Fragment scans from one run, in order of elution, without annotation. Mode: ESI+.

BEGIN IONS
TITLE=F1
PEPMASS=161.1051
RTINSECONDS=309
146.0914 100
119.0297 53
118.0655 48
147.1040 44
154.9676 40
94.0653 37
106.0699 32
END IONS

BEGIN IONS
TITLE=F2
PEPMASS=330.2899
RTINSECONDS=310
294.2755 100
264.2669 53
295.2780 50
114.1031 32
243.1087 31
295.2556 31
231.9754 30
265.2724 30
297.2947 30
312.3031 30
212.2045 28
297.1849 28
237.1568 26
295.2628 23
249.2536 22
198.1166 21
328.3226 21
239.1531 20
END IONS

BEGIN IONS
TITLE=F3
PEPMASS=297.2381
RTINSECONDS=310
257.2463 100
191.0381 75
239.1609 71
237.1691 66
244.9491 62
207.0928 58
240.2331 52
292.8404 52
143.1304 51
279.1437 49
189.0463 47
206.0117 47
255.2431 46
295.1198 45
275.2604 42
281.2608 42
295.2497 42
281.0522 40
END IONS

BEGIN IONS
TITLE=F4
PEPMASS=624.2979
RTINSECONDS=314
621.4094 100
624.2984 76
209.0825 66
295.1919 57
267.7809 56
235.8136 55
433.2433 55
275.1914 52
485.9375 51
578.3560 48
370.8947 47
330.1863 46
577.8871 45
604.3719 44
335.1300 43
523.2367 42
530.1423 41
393.2560 40
END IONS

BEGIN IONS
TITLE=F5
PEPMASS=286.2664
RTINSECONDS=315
268.2638 100
269.2663 21
238.2463 21
225.2178 14
251.2467 14
244.9867 14
107.0848 13
153.0955 13
169.1566 13
244.0158 13
139.1069 13
250.2499 13
113.8844 13
96.0970 12
193.9991 12
98.9801 11
149.0158 11
184.8183 11
END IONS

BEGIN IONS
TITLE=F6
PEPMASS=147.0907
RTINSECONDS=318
147.0944 100
138.1228 55
120.1137 50
129.1150 49
121.9683 45
132.0081 43
130.0050 41
137.1073 39
125.1131 37
102.0908 35
131.9647 35
98.0990 34
105.9531 34
132.0663 33
107.0539 30
100.8919 29
129.0027 28
END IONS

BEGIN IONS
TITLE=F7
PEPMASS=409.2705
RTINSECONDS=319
377.1061 100
340.1578 78
218.9571 74
251.1960 69
387.1310 66
304.2940 65
407.2474 65
369.1219 63
317.0585 62
407.1858 60
178.0606 58
391.9071 58
401.6868 55
209.0449 54
202.9525 51
248.1772 51
362.1619 51
353.2678 49
END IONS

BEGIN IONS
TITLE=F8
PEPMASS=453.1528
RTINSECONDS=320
348.9422 100
289.1436 90
451.2261 88
393.3110 86
265.8595 69
266.8859 69
323.1864 67
413.2653 67
451.0732 67
451.4156 67
450.2958 60
309.1705 59
440.2969 59
344.2369 57
364.0353 53
412.1686 53
287.0932 50
339.1639 50
END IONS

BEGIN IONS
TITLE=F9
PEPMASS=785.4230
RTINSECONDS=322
437.1896 100
438.1885 23
561.3487 19
217.8367 19
539.0319 19
439.1975 18
267.9338 18
347.8279 18
768.4316 17
148.9186 16
393.2203 16
434.9929 15
439.2453 14
336.9284 13
347.0007 13
371.2375 13
380.1810 13
429.1890 13
END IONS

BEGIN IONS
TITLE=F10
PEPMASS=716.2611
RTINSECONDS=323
327.1601 100
203.1085 62
145.0332 60
177.0568 42
247.0581 41
371.2356 37
138.0737 35
301.8450 35
367.9453 32
617.1046 29
515.9283 28
499.1295 27
137.0631 26
169.0840 26
171.0851 24
245.1423 24
625.1047 24
650.4338 24
END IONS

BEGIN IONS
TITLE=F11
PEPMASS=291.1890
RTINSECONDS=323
160.1341 100
123.9605 16
284.1368 15
199.0926 14
250.9690 14
137.1003 13
142.1241 13
253.1903 13
131.0062 12
147.1196 12
184.1235 12
273.2189 11
274.2214 11
161.1344 10
224.0991 10
146.1220 9
289.1368 8
246.2934 5
END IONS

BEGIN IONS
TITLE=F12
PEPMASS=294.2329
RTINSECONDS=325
142.1263 100
160.1329 93
112.1137 55
217.0529 48
127.1199 47
161.1419 43
100.0759 42
211.0349 38
207.0212 37
292.1971 36
177.1667 35
106.8727 34
191.0023 33
247.0685 31
233.1468 26
274.2147 21
276.8972 20
161.9285 17
END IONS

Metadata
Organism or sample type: Homo sapiens
Instrument: maXis
Preparation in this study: Moist swabs (50% ethanol), extracted in ethanol-water (1:1); reverse-phase C18 LC, ESI positive, Bruker maXis Impact MS/MS.
Study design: Skin swabs from many body sites of two healthy volunteers were analysed by LC-MS/MS to map the molecular composition of the skin surface in 3D. Beauty products used by the subjects and blanks are also included.
Run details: material: skin swab; method: electrospray ionization (positive), C18 reverse phase, maXis Impact; clinical group: healthy; extract: ethanol-water (1:1)
Study: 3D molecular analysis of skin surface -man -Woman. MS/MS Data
